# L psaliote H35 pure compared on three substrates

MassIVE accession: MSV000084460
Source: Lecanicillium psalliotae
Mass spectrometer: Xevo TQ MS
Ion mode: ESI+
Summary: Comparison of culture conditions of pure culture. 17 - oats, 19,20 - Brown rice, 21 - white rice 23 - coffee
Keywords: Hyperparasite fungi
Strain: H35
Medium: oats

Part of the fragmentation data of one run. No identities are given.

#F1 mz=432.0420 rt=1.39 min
98.9743 65
141.9925 28
154.9970 44
168.0351 32
169.0210 26
169.9892 44
184.0318 44
184.9888 27
199.9966 50
205.9913 30
219.0038 54
226.9026 43
249.0423 66
272.9132 76
311.1611 27
315.0630 29
321.0174 63
333.0152 29
333.9128 42
345.0065 30
347.0219 26
348.9872 30
349.0081 28
357.9910 33
377.0065 100
393.2979 33
413.0460 27
416.0429 29

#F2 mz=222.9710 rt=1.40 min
67.0189 13
93.0718 16
95.9471 14
97.9678 100
111.9871 13
119.0431 14
124.8988 25
139.9395 18
139.9790 34
141.0110 18
141.9582 44
141.9926 62
142.9072 64
143.0368 25
159.0226 44
165.0146 15
165.0578 25
177.9546 20
181.0076 14
182.0414 22
183.9321 53
184.9908 14
185.9853 24
193.1146 25
204.0850 26
205.0218 20
206.0062 19
207.0281 34

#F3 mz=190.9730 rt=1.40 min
98.0985 13
98.9762 5
100.0342 5
101.0207 18
104.9587 6
109.9476 14
126.9592 5
127.9720 8
128.0296 7
130.0423 48
135.0502 14
146.9753 8
148.9870 6
150.0627 6
151.0897 5
152.0499 5
153.0140 11
154.9894 8
156.0258 17
156.1393 7
157.0252 12
165.1194 8
173.0115 17
173.0399 20
174.0318 100
174.1459 10
175.0374 22
175.1504 7

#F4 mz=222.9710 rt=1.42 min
93.0524 8
93.0695 38
95.9570 11
113.9641 12
124.8949 17
136.0623 12
138.9719 10
140.9560 11
140.9671 29
141.9582 10
141.9960 49
142.9060 73
159.0606 11
160.0026 8
165.0615 31
166.0827 17
168.0183 11
178.0665 15
182.9074 8
183.0199 28
183.9306 100
185.9847 31
185.9987 11
194.1084 22
201.0280 11
204.0869 52
205.0900 13
207.9992 23

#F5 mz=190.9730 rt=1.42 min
107.0489 9
109.9447 5
110.0187 7
110.0991 9
113.9379 7
116.0988 6
116.9793 5
124.9507 16
126.0064 5
128.9780 7
130.0431 10
130.9985 5
132.0267 16
132.9548 5
135.0426 9
146.0414 12
148.0005 6
150.0205 7
150.0347 11
150.9733 6
152.9662 21
155.0263 6
156.0263 29
158.9948 6
173.0234 6
173.0409 7
174.0328 100
175.0314 5

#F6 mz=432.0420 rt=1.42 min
98.9845 44
112.9941 19
140.9835 38
142.0011 36
184.0024 32
197.9992 21
198.9933 54
229.0545 33
231.0525 25
249.0468 53
261.0060 19
267.9222 24
285.9900 17
293.9669 20
303.0095 23
307.0233 23
307.0749 35
308.9731 26
311.0417 35
321.0171 56
329.0101 22
329.0233 18
333.1213 32
377.0106 100
413.0398 44
415.0370 24
417.0420 20
422.9095 17

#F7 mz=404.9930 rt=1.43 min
174.0528 31
175.1338 16
179.8703 26
180.9587 20
189.9564 28
194.0427 18
205.0425 27
207.9093 18
213.0304 16
219.1894 18
255.7814 45
261.0264 31
263.0412 26
268.0408 16
288.7974 30
301.0208 21
317.0296 38
321.2480 23
329.1440 27
335.0454 18
337.0165 34
344.8087 37
345.0199 100
346.0230 39
349.0106 23
363.0307 59
365.0094 19
385.8442 22

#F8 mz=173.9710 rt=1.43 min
60.9827 5
63.0045 5
78.9956 17
88.9793 17
103.0001 4
106.9928 83
116.9756 100
117.0079 7
117.9784 4
119.0949 5
121.1020 5
128.9749 3
130.0081 4
132.0816 4
135.0638 5
136.0819 4
138.9616 3
141.0654 5
142.9115 4
155.9938 4
158.0027 53

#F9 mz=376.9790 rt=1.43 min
93.0735 7
197.9497 7
206.1043 7
256.0881 8
258.9890 9
288.9911 15
289.0197 16
291.9515 7
291.9929 10
296.9202 8
299.9028 14
301.0260 19
305.0319 9
314.9751 13
315.0384 8
316.8875 7
317.0201 8
318.0367 12
324.0052 7
329.9999 8
332.9810 31
334.9986 9
335.0388 29
335.1762 17
337.1815 8
341.2363 9
345.0146 100
363.0253 49

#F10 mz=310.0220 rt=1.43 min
95.9698 8
136.0619 25
137.0594 11
180.0866 78
191.0386 26
200.0032 10
207.0249 15
218.0559 10
220.0694 16
229.9354 8
236.0710 15
246.0552 21
249.0465 74
250.0485 16
264.0580 37
266.9952 10
267.0576 34
268.0767 8
269.0875 9
270.0392 8
274.0696 21
275.0372 12
275.0565 24
276.0569 9
277.0618 10
292.0569 31
292.0838 20
293.0344 100

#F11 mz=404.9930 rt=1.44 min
145.0099 5
159.0274 8
205.9966 6
213.0267 5
246.0405 9
257.0586 11
261.0369 8
264.9967 7
268.0336 10
274.8503 7
283.9508 5
289.0279 5
291.0539 6
299.0225 5
301.0301 18
317.0245 21
318.8666 9
320.0199 15
322.0192 5
331.0106 5
335.0367 12
340.1351 5
342.1698 6
345.0212 100
358.9775 10
359.0439 8
363.0197 17
363.0405 15

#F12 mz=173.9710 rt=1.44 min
72.9887 7
78.9984 8
88.9830 3
106.9912 47
116.9760 100
117.0149 4
117.0534 6
126.9117 4
132.9590 4
142.8947 8
144.0789 4
158.0015 46
159.0169 10
159.0642 3

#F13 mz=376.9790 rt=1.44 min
211.0272 7
232.9678 6
232.9834 6
250.9947 6
253.8367 19
260.9875 6
261.0402 9
273.0378 20
276.9982 10
289.0286 6
301.0323 9
317.0152 15
317.0265 32
317.0966 6
327.0144 6
335.0208 6
335.0412 18
335.0654 6
335.1680 12
336.9072 16
337.0034 6
339.0353 9
345.0198 100
345.2269 8
359.1991 6
360.0407 7
361.0301 7
363.0309 11

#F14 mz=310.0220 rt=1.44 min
129.9662 14
136.0623 36
180.0371 19
180.0879 77
181.9764 13
191.0318 19
197.9451 12
200.0160 14
208.9774 10
221.8676 11
222.0542 19
236.0702 20
249.0470 46
250.0532 29
252.9707 11
264.0598 79
265.0401 18
267.0558 21
274.0406 13
274.0669 23
275.0370 12
275.0562 74
277.0572 14
292.0449 17
292.0605 14
292.0836 10
293.0339 100
294.0566 13

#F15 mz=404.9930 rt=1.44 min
145.0047 4
169.0280 5
184.9894 11
200.0038 4
224.0388 4
245.0419 5
252.9698 4
255.9297 4
273.0277 5
273.0627 5
289.0338 7
301.0292 10
302.0370 5
308.9722 4
312.9962 5
317.0241 37
320.8814 4
320.9014 8
327.2189 6
335.0280 9
345.0185 100
346.0106 8
346.0323 13
361.0390 4
363.0139 9
363.0314 28
370.8571 4
391.0540 7

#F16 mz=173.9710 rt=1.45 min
63.0048 4
72.9863 30
78.9984 12
88.9815 4
106.9903 30
116.9761 100
117.0666 3
117.9754 3
130.0019 5
130.0185 5
131.0652 4
132.0817 3
133.0516 3
133.0623 7
136.0658 7
154.9063 4
156.1345 10
158.0030 42

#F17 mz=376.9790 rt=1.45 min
141.9738 6
157.0061 6
159.9823 5
166.0235 5
215.9740 8
233.0236 7
265.8909 6
273.0505 6
278.9441 16
291.9853 10
300.9348 9
301.0250 12
314.9489 6
317.0217 31
317.0512 12
319.8933 6
331.3960 5
333.1490 6
335.0395 6
335.1546 7
335.1753 15
335.2070 5
337.1826 9
340.2431 5
345.0174 100
359.0333 12
361.0357 7
363.0284 10

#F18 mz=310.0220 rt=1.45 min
113.1008 10
136.0563 46
136.0665 19
159.0279 10
166.9567 16
180.0399 16
180.0873 83
182.9855 10
190.0589 16
191.0301 10
192.0423 10
218.0578 17
227.9872 13
247.0564 32
249.0411 86
250.0455 13
254.9149 12
264.0645 100
267.0544 27
272.9493 14
274.0405 21
274.0650 63
275.0279 10
275.0532 29
277.0557 15
292.0519 50
292.0824 15
293.0321 46

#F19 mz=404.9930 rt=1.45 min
145.0052 5
188.9826 7
199.9995 17
215.0235 5
223.9397 5
226.9224 6
228.0037 4
231.0442 11
249.0308 4
251.9208 8
256.9780 5
271.0211 7
289.0263 16
301.0374 18
317.0293 23
318.7861 7
319.0253 4
326.9837 7
335.0297 5
337.0135 8
343.0467 4
345.0177 100
346.0245 14
361.0413 7
363.0232 14
363.0376 22
388.9757 6
391.0222 4

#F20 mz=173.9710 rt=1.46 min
72.9861 9
78.9951 5
88.9794 4
106.9942 47
111.0468 10
113.9530 3
116.9764 100
117.0107 8
117.9830 6
128.0085 3
130.0068 4
131.9925 6
147.1163 3
151.9940 3
157.0070 5
158.0030 60
159.0254 8
160.0870 4

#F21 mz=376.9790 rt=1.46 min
151.9969 9
152.9680 8
213.9814 8
224.0151 5
232.9789 4
232.9927 8
241.0734 5
249.0312 6
273.0612 6
276.8387 4
287.9825 8
289.0284 10
292.9812 7
298.0279 6
301.0233 8
305.0626 6
314.0048 7
317.0227 36
317.0361 12
319.0346 20
335.1490 7
335.1721 6
335.9827 8
337.1908 8
340.0618 4
345.0219 100
359.0584 6
363.0350 10

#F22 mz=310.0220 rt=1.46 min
136.0607 36
152.0475 12
180.0464 19
180.0900 100
182.8783 16
191.0332 21
208.0309 13
219.0583 26
221.0334 13
226.9826 16
236.0658 29
248.0337 21
249.0327 22
249.0460 39
250.1054 17
264.0629 99
265.0683 12
274.0538 27
274.0736 13
275.0549 80
277.0547 16
292.0382 18
292.0573 34
292.0827 32
293.0244 38
293.0382 56
293.0519 40
295.0548 14

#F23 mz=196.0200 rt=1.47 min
50.9977 10
61.8965 10
72.9884 10
103.9615 12
106.9880 21
113.0194 21
114.9455 11
116.9773 100
127.0252 13
129.0093 26
140.9784 11
154.0325 14
154.9999 20
155.9895 15
157.0103 62
157.9855 12
158.0037 59
158.9583 12
158.9895 11
159.0145 12
159.0249 15
178.0755 85
179.0698 11
182.1355 9

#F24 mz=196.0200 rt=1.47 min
72.9398 5
106.9944 25
113.9387 9
113.9586 15
114.9480 15
116.9784 100
117.9329 6
128.0076 9
132.9591 7
136.9844 7
138.0667 4
138.9913 5
140.9514 6
150.0770 11
155.0300 4
155.9723 6
157.0082 30
158.0040 46
158.1065 7
158.9615 4
158.9935 4
159.0068 9
159.0198 27
166.0795 7
177.0445 4
178.0726 76
179.0696 11
182.1383 7

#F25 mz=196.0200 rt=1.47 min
72.9383 3
96.9638 4
106.9894 25
114.9463 10
116.9762 77
117.9344 9
117.9797 6
137.9855 4
138.0653 9
140.0417 3
150.0763 3
154.0281 3
155.0273 11
155.9729 9
156.0259 5
156.9558 3
157.0088 52
157.9991 50
158.9617 7
158.9825 10
159.0202 20
159.0290 16
160.0460 14
178.0140 8
178.0699 100
181.0025 4
181.9810 6
182.0096 6

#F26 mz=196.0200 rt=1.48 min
72.9847 13
95.0052 6
96.9620 9
106.9936 52
107.0016 9
111.9861 6
113.0187 14
116.9764 100
130.0113 9
136.9732 6
140.9464 8
140.9793 13
141.0671 9
150.0716 7
154.0406 10
154.9622 12
155.9745 24
156.0027 6
156.0296 6
156.9743 11
157.0074 55
158.0018 45
159.0244 28
176.9567 6
178.0715 79
179.0810 6
181.0080 8
181.9840 6

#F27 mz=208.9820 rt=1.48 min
65.9908 6
106.0688 6
113.9622 5
115.9990 5
126.9491 7
127.0376 5
128.0316 7
137.0566 5
138.9644 14
143.0325 8
143.9998 6
145.0055 8
151.0862 4
152.0702 52
153.0756 5
166.9550 6
169.0068 9
169.0474 8
170.0138 10
170.9942 7
171.0217 62
172.0195 11
186.9304 8
191.0331 100
192.0317 5
192.0437 14
192.9808 6
194.9471 5

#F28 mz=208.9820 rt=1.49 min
125.0173 5
125.0306 6
126.9483 17
127.0354 14
128.0291 29
128.9556 7
134.0594 23
135.0073 7
137.0558 9
138.9641 6
140.0704 10
141.0117 7
142.9148 5
144.9579 8
146.0388 18
146.9848 11
148.9492 11
152.0695 70
166.9548 13
166.9653 10
169.0069 12
170.0128 7
171.0229 66
171.1369 6
172.0232 10
191.0339 100
191.0448 29
192.0375 23

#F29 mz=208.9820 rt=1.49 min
125.0159 4
127.0305 4
127.9602 5
128.0272 18
134.0558 15
138.9637 14
138.9753 5
140.0680 15
142.9016 6
143.0244 4
148.9515 13
150.9601 10
151.0854 6
152.0695 49
166.9569 11
167.0943 5
169.0048 10
170.0153 7
170.9846 4
171.0236 68
172.0191 11
177.0088 6
183.9282 6
189.0001 5
189.0346 20
190.9928 8
191.0347 100
192.0371 15

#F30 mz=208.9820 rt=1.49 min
91.0533 5
125.9972 4
126.9446 5
128.0250 5
134.0523 5
134.0633 10
140.0701 4
148.9870 5
152.0714 41
152.9805 5
153.0727 6
161.0523 4
163.0361 5
163.0564 9
166.9604 24
169.0073 23
171.0233 100
172.0244 4
172.2009 4
184.9661 5
187.0189 7
189.0338 5
190.9950 5
191.0341 93
192.0289 4
192.0408 13
207.0858 6
208.9800 9

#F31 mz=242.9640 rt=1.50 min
60.0824 22
73.9721 31
120.0587 19
131.0026 20
151.9918 39
154.1366 41
163.8181 24
170.8078 39
183.9475 24
197.0162 31
199.0293 37
199.1453 23
202.0129 27
202.0276 61
202.9757 33
203.0119 24
203.9063 25
209.9938 100
210.0063 43
224.0169 23
226.0337 36
228.0089 71
228.0537 25
229.0149 27

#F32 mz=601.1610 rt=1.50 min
145.0010 30
273.0584 17
317.0179 19
322.0578 30
359.0338 100
360.0307 23
377.0405 68
385.0557 19
386.0371 19
389.0413 26
389.0572 34
415.0582 19
427.0387 31
427.0601 41
436.9846 18
438.0482 18
443.9573 58
445.0703 58
446.0585 40
463.0798 51
464.0825 50
466.1855 60
503.9621 23
505.0896 57
517.4676 19
523.1047 52
547.0926 18
549.1129 24

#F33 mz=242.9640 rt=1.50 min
83.0103 10
138.9608 15
139.0644 27
144.0998 18
154.0465 16
155.0328 12
159.0206 14
166.0110 24
179.0309 14
183.0227 25
184.0412 11
184.9232 11
186.9108 17
187.0179 32
196.1008 19
197.0163 13
197.9968 12
201.0176 17
202.0286 17
203.1171 17
209.9976 100
210.9861 19
225.0106 13
225.0358 15
226.0280 15
226.0808 12
227.0660 15
228.0368 12

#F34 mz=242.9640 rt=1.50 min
144.1012 17
156.0283 10
157.0032 12
158.0382 20
161.9219 11
161.9758 10
163.0148 18
166.0036 13
168.0600 11
172.9766 11
181.0444 9
182.0015 10
183.0252 17
183.0704 11
191.0624 20
197.0118 13
199.0307 13
200.0253 11
201.0341 16
203.0085 11
203.0868 20
207.0910 12
209.9971 100
210.9931 13
213.0434 19
226.0287 14
228.0063 37
229.0508 15

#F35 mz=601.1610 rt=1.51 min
153.0567 15
171.0170 16
213.0360 19
231.0475 16
250.0122 15
303.0162 19
314.8349 38
318.9651 31
359.0254 29
359.0454 22
375.0378 15
377.0477 100
389.0483 19
391.0685 14
397.8998 24
398.0580 29
404.0864 26
405.0381 19
411.0894 14
422.5033 17
432.0595 29
445.0746 16
459.0437 16
487.0779 20
491.7420 20
494.4930 21
517.8622 31
523.0991 21

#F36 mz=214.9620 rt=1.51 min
58.8955 25
75.0065 42
111.0452 33
116.1073 59
117.0144 31
118.9354 33
130.0424 71
142.9052 57
142.9651 34
144.8764 35
153.0306 56
153.0480 53
154.9887 27
156.0241 100
157.0106 32
165.8009 58
170.1264 28
173.0022 76
174.0343 55
174.0713 28
179.0276 41
183.9367 30
189.1293 25
189.2154 26
197.0387 35
197.9970 24
199.0194 73
201.0347 45

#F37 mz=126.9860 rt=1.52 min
68.0250 6
70.0265 7
70.0360 7
78.9973 5
84.0431 7
85.0477 11
95.0287 5
96.0056 93
97.1095 6
112.0381 100
112.0500 30
113.0113 5
115.9791 7
116.0058 17

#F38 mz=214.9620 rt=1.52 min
67.0544 38
111.0498 25
111.9558 26
114.9475 21
130.0487 38
130.9776 24
133.9243 24
135.0386 19
141.0068 31
142.9048 31
150.0161 36
154.0071 45
154.9924 58
155.0392 52
156.0229 45
156.0338 27
156.9700 28
173.0052 44
173.0411 33
174.0337 66
174.0463 34
175.9784 31
179.0296 28
183.9293 20
196.9811 23
199.0221 77
199.0529 76
199.9284 100

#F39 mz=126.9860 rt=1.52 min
70.0299 5
86.0177 7
95.0226 14
96.0073 100
97.0102 14
97.0169 11
109.0378 6
112.0383 82

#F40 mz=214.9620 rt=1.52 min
102.9977 49
111.0434 69
129.0107 64
131.9306 46
133.9249 35
139.0402 37
140.9571 30
142.9855 54
153.0553 45
154.9982 41
155.0129 56
155.0263 73
156.0540 37
157.0036 80
159.0199 51
166.0088 57
171.0395 56
173.0027 100
174.0345 61
183.9290 63
188.0813 41
197.0107 51
199.0146 82
199.0267 42
199.0520 65
200.0173 31
200.0498 29
201.0451 41

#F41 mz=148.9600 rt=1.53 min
62.0153 17
78.9993 28
86.0197 16
88.9795 26
88.9889 11
94.0651 14
112.1010 8
121.0283 29
123.1016 8
130.0081 100
131.0091 8
134.0567 7
134.0669 15

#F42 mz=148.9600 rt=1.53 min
60.9842 18
65.0401 5
78.9964 26
86.0186 14
88.9796 54
93.0316 18
94.0643 3
102.0154 22
105.0321 5
111.0443 3
121.0255 7
124.0773 4
130.0092 100
130.9839 4
131.0112 5
134.0608 12

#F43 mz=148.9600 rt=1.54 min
60.9826 6
60.9890 11
78.9978 60
79.0510 3
86.0147 8
86.0218 11
87.0161 7
88.9799 25
89.0578 13
102.0118 8
102.0932 4
105.0682 8
111.9938 7
119.0343 6
121.0242 5
124.0410 3
124.0803 8
130.0070 100
131.0140 5
131.9998 4
134.0522 6
134.0606 29
135.0300 8

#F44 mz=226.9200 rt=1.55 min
72.9401 10
88.9202 9
102.1233 15
110.0716 10
123.8698 18
131.0720 12
136.0771 9
138.9634 16
141.9953 100
142.9945 11
153.9236 10
156.0042 11
158.9681 11
164.9992 11
167.0270 8
168.0106 9
168.9466 19
169.0172 53
185.0038 9
185.0336 19
185.0520 15
185.9833 41
187.0172 13
187.0311 22
189.0445 8
195.0894 10
201.0494 17
213.0316 29

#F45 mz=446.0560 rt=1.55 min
233.9961 12
255.9785 9
261.9954 8
271.9693 11
289.9462 9
289.9761 8
289.9870 15
316.7783 8
317.9863 19
327.9657 23
328.9766 53
334.9740 10
335.0258 9
345.9756 95
346.9837 20
348.9787 41
363.9877 66
364.9879 13
365.0372 8
366.9919 14
370.0003 20
384.0637 17
387.0017 100
388.0058 30
400.2230 11
403.0740 9
405.0217 11
428.0584 10

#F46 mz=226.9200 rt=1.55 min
130.0078 18
140.9511 36
141.0034 17
141.9857 19
141.9951 100
160.9132 18
166.9605 25
169.0037 49
169.0188 83
169.9558 33
170.0140 17
181.0101 19
181.1018 39
185.0062 36
185.9852 26
187.0253 36
187.0355 33
189.0362 39
190.0255 24
198.0309 25
198.0559 22
202.0381 21
209.0374 17
210.0440 20
211.0300 46
211.0467 37
211.0612 18
213.0350 51

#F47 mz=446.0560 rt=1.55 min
170.9734 13
189.0341 27
199.9966 13
254.9501 35
261.0346 13
289.9822 25
301.0551 15
313.0120 13
313.9070 14
317.9817 26
327.9632 74
328.9649 33
328.9830 48
330.9736 15
345.9763 100
346.9829 62
348.9799 35
363.9886 84
364.9959 41
366.9941 13
384.0607 25
386.9996 100
387.0232 21
387.9839 21
388.0095 40
401.0608 14
402.0720 17
428.0522 48

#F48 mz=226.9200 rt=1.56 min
117.0203 8
117.9308 10
139.9945 8
141.9932 56
142.0101 8
142.9060 9
142.9888 7
144.0080 10
144.1409 12
169.0224 100
170.9874 9
172.0133 10
174.9975 8
185.0087 8
185.0490 7
185.0598 9
185.9834 26
187.0122 23
187.0323 46
188.9065 10
193.9786 9
195.0497 8
202.0780 6
203.0152 6
210.0425 16
211.0170 7
211.0467 10
213.0363 24

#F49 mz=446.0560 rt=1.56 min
168.1030 22
233.9634 21
260.9927 14
271.9776 45
273.9919 17
275.9805 16
299.9777 14
301.9900 18
303.0179 13
307.9926 19
309.0019 14
327.9620 30
327.9835 19
328.9724 85
344.9814 17
345.9709 100
345.9887 34
346.9796 51
347.9802 19
348.9842 54
356.0716 15
363.9914 53
384.0569 23
387.0033 83
387.0299 23
388.0088 34
406.0218 16
428.0490 20

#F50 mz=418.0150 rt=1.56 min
90.9495 15
158.9680 18
222.9718 18
229.9920 21
266.9964 18
275.0548 47
277.0300 17
287.0429 14
292.9370 13
293.0331 18
298.9433 49
303.0059 33
305.0321 26
321.0112 35
330.9384 13
333.0203 25
335.0294 38
337.0147 27
338.8579 14
338.9911 18
345.0197 48
361.0082 100
370.9862 17
373.2291 14
377.0162 33
377.1442 15
402.9749 14
403.0470 15

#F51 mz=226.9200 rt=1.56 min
69.0300 30
111.0425 14
121.9718 11
122.9664 20
124.9949 16
137.0131 11
139.9803 33
141.9948 100
144.0127 15
156.0584 14
157.0066 16
160.9124 11
166.9662 15
169.0218 69
169.9527 14
172.1412 11
184.9682 14
185.0001 23
185.0206 14
185.9865 50
186.0826 15
186.9579 14
187.0291 99
188.9625 22
205.0438 12
210.0468 28
211.0196 19
213.0335 25
